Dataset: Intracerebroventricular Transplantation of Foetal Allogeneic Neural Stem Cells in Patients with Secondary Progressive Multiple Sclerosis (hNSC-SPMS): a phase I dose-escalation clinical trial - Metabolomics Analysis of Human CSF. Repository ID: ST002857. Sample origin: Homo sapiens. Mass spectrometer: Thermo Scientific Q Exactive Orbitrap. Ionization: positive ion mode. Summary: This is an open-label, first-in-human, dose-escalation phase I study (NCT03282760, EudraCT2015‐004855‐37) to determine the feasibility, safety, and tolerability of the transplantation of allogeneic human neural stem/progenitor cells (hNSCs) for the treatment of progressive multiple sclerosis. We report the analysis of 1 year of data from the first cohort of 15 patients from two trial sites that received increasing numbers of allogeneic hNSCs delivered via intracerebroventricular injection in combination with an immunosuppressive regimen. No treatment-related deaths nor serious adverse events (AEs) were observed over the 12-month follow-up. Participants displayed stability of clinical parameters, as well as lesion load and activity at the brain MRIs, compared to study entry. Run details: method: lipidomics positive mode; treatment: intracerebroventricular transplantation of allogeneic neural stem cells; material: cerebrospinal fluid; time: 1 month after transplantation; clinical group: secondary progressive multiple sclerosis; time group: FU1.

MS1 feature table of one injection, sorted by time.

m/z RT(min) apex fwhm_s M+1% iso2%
166.0515 0.78 1.1e5 66 - -
153.1021 0.78 2.9e4 37 - -
157.0971 0.78 2.7e4 37 - -
446.2530 0.80 2.5e5 9 28 -
397.2006 0.80 2.4e5 8 26 -
295.1172 0.80 2.0e5 8 - -
135.0802 0.80 1.3e5 8 - -
488.2998 0.80 1.2e5 6 - -
516.3318 0.80 1.1e5 8 - -
490.2795 0.80 1.1e5 6 - -
529.2907 0.80 8.9e4 8 34 -
504.2955 0.80 7.7e4 9 - -
146.1174 0.80 4.3e4 60 - -
133.0648 0.80 4.3e4 6 - -
440.2025 0.80 3.9e4 6 - -
515.2746 0.80 3.8e4 8 - -
183.0978 0.80 3.2e4 40 - -
156.1019 0.80 2.9e4 37 - -
307.0625 0.80 2.6e4 26 - -
596.2231 0.80 2.5e4 26 - -
543.3063 0.80 2.5e4 6 - -
289.9802 0.80 2.0e4 17 - -
167.0484 0.83 1.4e5 60 - -
206.0773 0.83 8.1e4 52 - -
455.2531 0.83 6.6e4 5 - -
222.0550 0.83 5.8e4 56 - -
513.0061 0.83 4.3e4 36 - -
185.1283 0.83 2.8e4 39 - -
391.0124 0.83 2.8e4 22 - -
169.1334 0.83 2.5e4 21 - -
595.0099 0.83 2.4e4 19 - -
209.1283 0.83 2.1e4 22 - -
227.1058 0.85 8.1e4 66 - -
281.9516 0.85 4.6e4 44 - -
241.0493 0.85 2.1e4 21 - -
364.0159 0.85 2.0e4 19 - -
446.9806 0.85 1.9e4 13 - -
183.0614 0.87 1.2e5 65 - -
218.0699 0.87 5.7e4 60 - -
431.0037 0.87 5.0e4 35 43 -
199.0389 0.87 4.5e4 39 - -
486.9951 0.87 4.4e4 35 - -
148.1331 0.87 2.6e4 32 - -
263.9848 0.87 2.3e4 19 - -
144.1018 0.87 1.8e4 17 - -
404.9928 0.89 5.9e4 33 - -
179.0762 0.89 4.7e4 36 - -
471.0181 0.89 4.4e4 39 - -
249.1847 0.89 3.2e4 6 - -
503.0845 0.89 2.7e4 19 - -
348.0389 0.89 2.6e4 23 - -
420.3313 0.89 1.9e4 16 - -
208.0251 0.89 1.7e4 17 - -
237.1847 0.89 1.6e4 10 - -
142.0348 0.91 1.8e5 67 14 17
353.0694 0.91 5.3e4 12 - -
280.9540 0.91 2.7e4 19 - -
183.1128 0.91 2.0e4 5 - -
443.2534 0.91 1.9e4 9 - -
200.1130 0.91 1.8e4 16 - -
158.0124 0.93 9.9e4 59 - -
221.0869 0.93 4.8e4 40 - -
160.0454 0.93 4.4e4 56 - -
202.0559 0.93 3.9e4 39 - -
399.3466 0.93 1.4e4 8 - -
486.0946 0.96 7.1e4 7 - -
397.1410 0.96 4.0e4 17 - -
505.1982 0.96 3.6e4 14 - -
489.2244 0.96 3.4e4 16 - -
457.1981 0.96 2.9e4 14 - -
415.1503 0.96 2.6e4 9 - -
442.2281 0.96 2.2e4 10 - -
420.9694 0.96 2.1e4 17 - -
204.0900 0.98 4.1e4 60 - -
381.1667 0.98 2.3e4 16 - -
224.0677 1.00 8.0e4 8 - -
427.0884 1.00 2.7e4 9 - -
220.9710 1.00 2.0e4 17 - -
424.2172 1.00 1.7e4 9 - -
389.0152 1.02 8.4e4 57 35 -
349.0003 1.02 6.2e4 51 - -
350.0015 1.02 2.5e4 22 - -
363.1562 1.02 2.5e4 14 - -
347.0044 1.02 2.2e4 13 - -
187.0827 1.02 1.9e4 14 - -
743.2387 1.02 1.8e4 17 - -
413.0727 1.04 2.6e5 13 28 18
241.0857 1.04 1.8e5 80 11 -
244.1029 1.04 9.2e4 59 - -
429.0468 1.04 8.9e4 12 - -
202.1286 1.04 4.7e4 64 - -
200.0229 1.04 3.3e4 33 - -
375.0766 1.04 2.1e4 9 - -
228.2322 1.04 2.0e4 13 - -
154.1205 1.04 2.0e4 13 - -
188.1280 1.04 1.6e4 10 - -
226.1799 1.04 1.6e4 8 - -
128.1070 1.06 3.7e4 61 - -
199.0753 1.06 3.2e4 19 - -
265.1680 1.06 2.9e4 21 - -
487.2801 1.06 2.8e4 16 - -
364.9783 1.06 2.3e4 19 - -
201.0970 1.06 2.2e4 16 - -
471.2139 1.06 2.2e4 13 - -
439.1870 1.06 2.1e4 13 - -
139.0178 1.06 2.1e4 16 - -
223.1438 1.06 1.7e4 16 - -
172.0968 1.06 1.6e4 9 - -
487.0916 1.09 1.8e5 8 39 22
503.0654 1.09 9.8e4 6 36 34
465.1097 1.09 5.7e4 8 - -
226.0464 1.09 4.7e4 9 - -
407.1010 1.09 4.5e4 5 - -
448.0995 1.09 3.8e4 8 - -
243.1188 1.09 3.1e4 36 - -
449.0968 1.09 2.3e4 5 - -
242.1234 1.09 2.2e4 22 - -
139.1229 1.09 2.1e4 19 - -
300.0238 1.09 1.7e4 17 - -
309.2058 1.11 1.7e5 8 - -
385.1193 1.11 6.4e4 8 - -
226.1090 1.11 5.7e4 65 - -
301.1405 1.11 4.5e4 42 - -
419.2616 1.11 3.8e4 18 - -
367.2450 1.11 3.1e4 35 - -
139.9878 1.11 3.1e4 31 - -
262.1495 1.11 2.9e4 21 - -
305.1091 1.11 2.5e4 13 - -
163.0633 1.11 2.3e4 26 - -
307.0122 1.11 1.8e4 13 - -
218.0328 1.11 1.7e4 14 - -
301.0442 1.11 1.7e4 10 - -
186.0792 1.13 2.4e5 114 - -
200.9965 1.13 3.7e4 28 - -
201.0628 1.13 3.3e4 37 - -
379.1304 1.13 3.1e4 18 - -
327.0946 1.13 2.8e4 24 - -
377.1956 1.13 2.7e4 22 - -
346.1257 1.13 2.5e4 19 - -
221.1174 1.13 2.4e4 8 - -
368.0715 1.13 2.1e4 18 - -
319.0550 1.13 1.7e4 12 - -
338.3412 1.13 1.6e4 16 - -
327.2526 1.15 6.6e4 34 - -
158.0488 1.15 4.2e4 24 - -
356.0460 1.15 4.2e4 8 - -
137.7193 1.17 8.6e4 6 - -
419.0647 1.17 7.6e4 9 - -
184.0454 1.17 6.5e4 49 - -
230.9980 1.19 2.6e5 7 - -
208.0308 1.19 2.6e5 6 - -
288.0783 1.19 2.4e5 6 - -
192.9793 1.19 2.4e5 6 - -
253.0158 1.19 2.1e5 6 - -
185.0821 1.19 1.8e5 94 - -
254.0138 1.19 1.7e5 7 - -
289.0757 1.19 1.7e5 9 - -
133.0131 1.19 1.6e5 5 - -
308.0252 1.19 1.5e5 7 - -
234.0067 1.19 1.2e5 5 - -
176.9845 1.19 9.8e4 5 - -
290.0578 1.19 9.8e4 7 - -
273.0447 1.19 9.3e4 5 - -
438.6155 1.19 9.2e4 7 - -
208.0397 1.19 8.7e4 7 - -
291.0555 1.19 8.3e4 7 - -
185.0856 1.19 7.1e4 72 - -
447.1640 1.19 7.0e4 10 - -
247.0116 1.19 6.7e4 9 - -
308.1161 1.19 6.1e4 11 - -
168.1019 1.19 6.1e4 34 - -
342.0711 1.19 6.0e4 40 - -
291.1948 1.19 4.1e4 10 - -
277.1757 1.19 3.4e4 20 - -
153.0032 1.21 2.7e5 5 - -
266.0867 1.21 2.5e5 7 - -
266.9978 1.21 2.4e5 7 - -
194.0298 1.21 2.4e5 5 - -
267.0340 1.21 2.2e5 7 - -
140.0017 1.21 2.1e5 99 - -
170.0340 1.21 2.0e5 5 - -
251.0029 1.21 1.7e5 7 - -
193.0501 1.21 1.7e5 6 - -
153.0207 1.21 1.7e5 6 - -
253.9963 1.21 1.6e5 6 - -
303.0545 1.21 1.6e5 7 - -
177.1258 1.21 1.6e5 7 - -
270.0675 1.21 1.6e5 7 - -
268.0889 1.21 1.3e5 7 - -
449.0496 1.21 1.3e5 5 - -
632.1904 1.21 1.2e5 31 - -
433.0623 1.21 1.1e5 6 - -
171.0313 1.21 1.1e5 6 - -
134.6399 1.21 1.0e5 7 - -
344.0874 1.21 8.8e4 6 - -
272.0474 1.21 8.5e4 6 - -
345.0669 1.21 8.5e4 6 - -
291.0377 1.21 8.0e4 7 - -
235.1177 1.21 7.5e4 4 - -
593.1567 1.21 7.1e4 12 - -
